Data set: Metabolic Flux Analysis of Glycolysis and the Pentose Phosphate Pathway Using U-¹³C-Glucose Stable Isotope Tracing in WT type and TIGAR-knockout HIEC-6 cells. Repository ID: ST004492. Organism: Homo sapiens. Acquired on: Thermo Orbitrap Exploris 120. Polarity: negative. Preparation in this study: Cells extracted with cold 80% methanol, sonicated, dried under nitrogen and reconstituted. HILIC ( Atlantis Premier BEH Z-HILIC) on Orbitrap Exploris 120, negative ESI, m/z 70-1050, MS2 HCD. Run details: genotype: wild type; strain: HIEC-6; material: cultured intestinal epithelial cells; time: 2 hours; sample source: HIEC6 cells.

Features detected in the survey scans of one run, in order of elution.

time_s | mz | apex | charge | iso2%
469 | 168.9894 | 4.4e5 | - | -
469 | 114.9341 | 5.9e5 | - | -
469 | 168.9893 | 4.3e5 | - | -
470 | 195.9058 | 1.6e6 | - | -
470 | 192.9114 | 5.8e5 | - | -
470 | 135.8948 | 8.6e5 | - | -
470 | 132.9002 | 3.9e5 | - | -
470 | 120.0316 | 1.9e5 | - | -
471 | 195.9058 | 1.6e6 | - | -
471 | 78.9590 | 2.1e5 | - | -
471 | 201.0254 | 1.9e5 | - | -
472 | 117.9287 | 1.3e6 | - | -
472 | 135.8948 | 8.8e5 | - | -
472 | 176.8953 | 4.7e5 | - | -
473 | 141.0169 | 1.0e6 | - | -
473 | 192.9114 | 5.4e5 | - | -
473 | 132.9002 | 4.1e5 | - | -
473 | 116.9725 | 3.5e5 | - | -
474 | 195.9058 | 1.5e6 | - | -
474 | 118.9269 | 3.3e5 | - | -
474 | 117.9287 | 1.2e6 | - | -
474 | 141.0169 | 1.0e6 | - | -
474 | 99.9257 | 2.5e5 | - | -
475 | 217.8539 | 9.0e5 | - | -
475 | 118.9269 | 3.1e5 | - | -
475 | 78.9590 | 1.8e5 | - | -
475 | 135.8948 | 8.6e5 | - | -
475 | 192.9114 | 5.6e5 | - | -
475 | 168.9896 | 4.0e5 | - | -
475 | 99.9257 | 2.5e5 | - | -
476 | 217.8541 | 7.6e5 | - | -
476 | 223.0284 | 6.9e5 | - | -
476 | 114.9341 | 5.8e5 | - | -
476 | 168.9893 | 4.3e5 | - | -
476 | 99.9257 | 2.8e5 | - | -
477 | 118.9269 | 3.2e5 | - | -
477 | 135.8948 | 9.1e5 | - | -
479 | 117.9287 | 1.3e6 | - | -
479 | 168.9894 | 4.2e5 | - | -
479 | 135.8948 | 9.7e5 | - | -
479 | 132.9002 | 4.2e5 | - | -
479 | 137.8919 | 3.3e5 | - | -
480 | 176.8953 | 4.4e5 | - | -
480 | 211.9292 | 2.4e5 | - | -
481 | 132.9002 | 3.8e5 | - | -
482 | 176.8953 | 3.9e5 | - | -
482 | 99.9257 | 2.8e5 | - | -
483 | 168.9894 | 4.6e5 | - | -
483 | 117.9287 | 1.3e6 | - | -
483 | 114.9341 | 5.9e5 | - | -
485 | 199.8510 | 1.9e5 | - | -
485 | 192.9114 | 4.4e5 | - | -
485 | 132.9002 | 4.2e5 | - | -
485 | 176.8953 | 4.0e5 | - | -
487 | 114.9341 | 6.0e5 | - | -
487 | 135.8948 | 9.0e5 | - | -
487 | 168.9894 | 5.1e5 | - | -
488 | 99.9258 | 2.5e5 | - | -
489 | 192.9114 | 4.4e5 | - | -
489 | 176.8953 | 3.7e5 | - | -
490 | 132.9002 | 4.0e5 | - | -
490 | 141.0169 | 1.1e6 | - | -
490 | 192.9114 | 4.2e5 | - | -
491 | 236.9713 | 7.6e5 | - | -
491 | 118.9269 | 3.3e5 | - | -
491 | 141.0169 | 1.0e6 | - | -
491 | 135.8948 | 8.5e5 | - | -
491 | 176.8953 | 3.6e5 | - | -
492 | 195.9058 | 1.2e6 | - | -
492 | 192.9114 | 4.0e5 | - | -
492 | 114.9341 | 5.7e5 | - | -
492 | 99.9257 | 2.8e5 | - | -
492 | 135.8948 | 8.2e5 | - | -
494 | 192.9114 | 3.8e5 | - | -
494 | 114.9341 | 5.5e5 | - | -
496 | 195.9058 | 1.1e6 | - | -
496 | 132.9002 | 3.8e5 | - | -
496 | 176.8953 | 3.2e5 | - | -
496 | 168.9894 | 4.8e5 | - | -
498 | 192.9114 | 4.0e5 | - | -
498 | 176.8953 | 3.1e5 | - | -
498 | 99.9257 | 2.6e5 | - | -
499 | 158.9392 | 7.4e5 | - | -
499 | 114.9341 | 5.4e5 | - | -
499 | 118.9269 | 3.1e5 | - | -
500 | 176.8952 | 2.9e5 | - | -
500 | 116.9725 | 3.6e5 | - | -
500 | 114.9343 | 5.2e5 | - | -
501 | 168.9894 | 4.9e5 | - | -
501 | 192.9114 | 3.5e5 | - | -
501 | 176.8953 | 3.0e5 | - | -
502 | 195.9058 | 9.4e5 | - | -
503 | 192.9114 | 3.2e5 | - | -
504 | 195.9058 | 9.5e5 | - | -
504 | 135.8948 | 8.1e5 | - | -
504 | 132.9002 | 3.8e5 | - | -
504 | 99.9257 | 2.4e5 | - | -
505 | 192.9114 | 3.2e5 | - | -
506 | 168.9894 | 5.0e5 | - | -
507 | 135.8948 | 8.7e5 | 1 | -
507 | 217.8539 | 4.7e5 | - | -
508 | 141.0169 | 9.8e5 | - | -
508 | 236.9713 | 6.6e5 | - | -
508 | 135.8948 | 7.0e5 | - | -
509 | 135.8948 | 8.1e5 | - | -
509 | 163.8403 | 1.8e5 | - | -
509 | 176.8953 | 2.6e5 | - | -
510 | 168.9894 | 5.1e5 | - | -
510 | 135.8948 | 8.0e5 | - | -
511 | 141.0170 | 8.6e5 | - | -
511 | 192.9114 | 3.0e5 | - | -
511 | 132.9002 | 4.0e5 | - | -
511 | 176.8953 | 2.7e5 | - | -
512 | 141.0169 | 9.4e5 | - | -
512 | 195.9058 | 8.3e5 | - | -
512 | 92.9280 | 2.9e5 | - | -
513 | 135.8948 | 8.3e5 | - | -
513 | 132.9002 | 3.6e5 | - | -
513 | 176.8953 | 2.6e5 | - | -
513 | 191.9838 | 2.8e5 | - | -
513 | 119.9470 | 1.8e5 | - | -
513 | 168.9894 | 5.7e5 | - | -
514 | 99.9257 | 2.3e5 | - | -
514 | 73.0295 | 1.7e5 | - | -
514 | 192.9114 | 2.8e5 | - | -
515 | 114.9341 | 4.9e5 | - | -
515 | 132.9002 | 3.9e5 | - | -
515 | 137.8918 | 2.5e5 | - | -
515 | 176.8953 | 2.3e5 | - | -
516 | 119.9470 | 1.8e5 | - | -
516 | 135.8948 | 8.2e5 | - | -
517 | 118.9269 | 2.7e5 | - | -
517 | 99.9257 | 2.4e5 | - | -
517 | 271.9404 | 1.9e5 | - | -
517 | 94.9251 | 2.1e5 | - | -
517 | 160.9359 | 1.9e5 | - | -
517 | 119.9470 | 1.9e5 | - | -
518 | 137.8918 | 2.6e5 | - | -
518 | 118.9269 | 2.9e5 | - | -
518 | 163.8403 | 2.8e5 | - | -
518 | 165.8373 | 2.8e5 | - | -
519 | 236.9713 | 6.2e5 | - | -
519 | 114.9342 | 4.9e5 | - | -
519 | 191.9838 | 2.2e5 | - | -
520 | 116.9725 | 3.2e5 | - | -
521 | 168.9893 | 5.5e5 | - | -
521 | 114.9342 | 4.9e5 | - | -
521 | 118.9269 | 2.9e5 | - | -
522 | 114.9341 | 5.3e5 | - | -
522 | 176.8953 | 2.2e5 | - | -
522 | 94.9251 | 1.9e5 | - | -
523 | 192.9114 | 2.2e5 | - | -
523 | 165.8373 | 3.1e5 | - | -
523 | 73.0295 | 1.9e5 | - | -
524 | 92.9280 | 3.1e5 | - | -
524 | 92.9280 | 3.2e5 | - | -
525 | 165.8373 | 3.5e5 | - | -
525 | 163.8403 | 3.5e5 | - | -
525 | 94.9250 | 2.1e5 | - | -
525 | 137.8918 | 2.5e5 | - | -
525 | 192.9114 | 2.3e5 | - | -
525 | 118.9269 | 2.8e5 | - | -
525 | 176.8953 | 2.1e5 | - | -
525 | 94.9251 | 1.9e5 | - | -
526 | 92.9281 | 2.9e5 | - | -
527 | 223.0284 | 1.2e6 | - | -
527 | 192.9114 | 2.1e5 | - | -
527 | 94.9250 | 1.9e5 | - | -
527 | 98.9490 | 1.8e5 | - | -
527 | 191.9838 | 2.0e5 | 1 | -
527 | 73.0295 | 1.8e5 | - | -
528 | 114.9341 | 4.8e5 | - | -
528 | 248.9733 | 1.8e5 | - | -
528 | 168.9894 | 5.9e5 | - | -
528 | 163.8403 | 4.0e5 | - | -
528 | 118.9269 | 2.8e5 | - | -
528 | 229.9298 | 2.5e5 | - | -
528 | 99.9257 | 2.3e5 | - | -
529 | 132.9002 | 3.5e5 | - | -
530 | 94.9251 | 2.0e5 | - | -
530 | 159.9392 | 2.0e5 | - | -
530 | 132.9002 | 3.6e5 | - | -
530 | 163.8403 | 5.0e5 | - | -
530 | 165.8373 | 5.0e5 | - | -
530 | 137.8918 | 2.8e5 | - | -
531 | 98.9490 | 1.8e5 | - | -
531 | 141.0169 | 8.5e5 | - | -
531 | 160.9355 | 3.7e5 | - | -
531 | 118.9270 | 2.5e5 | - | -
532 | 98.9490 | 2.0e5 | - | -
532 | 114.9341 | 4.9e5 | - | -
532 | 160.9358 | 3.3e5 | - | -
532 | 137.8919 | 2.3e5 | - | -
533 | 168.9894 | 5.8e5 | - | -
533 | 159.9392 | 2.2e5 | 1 | -
533 | 163.8403 | 5.2e5 | - | -
535 | 135.8948 | 7.1e5 | - | -
535 | 114.9341 | 4.9e5 | - | -
535 | 92.9280 | 3.6e5 | - | -
535 | 117.9287 | 1.1e6 | - | -
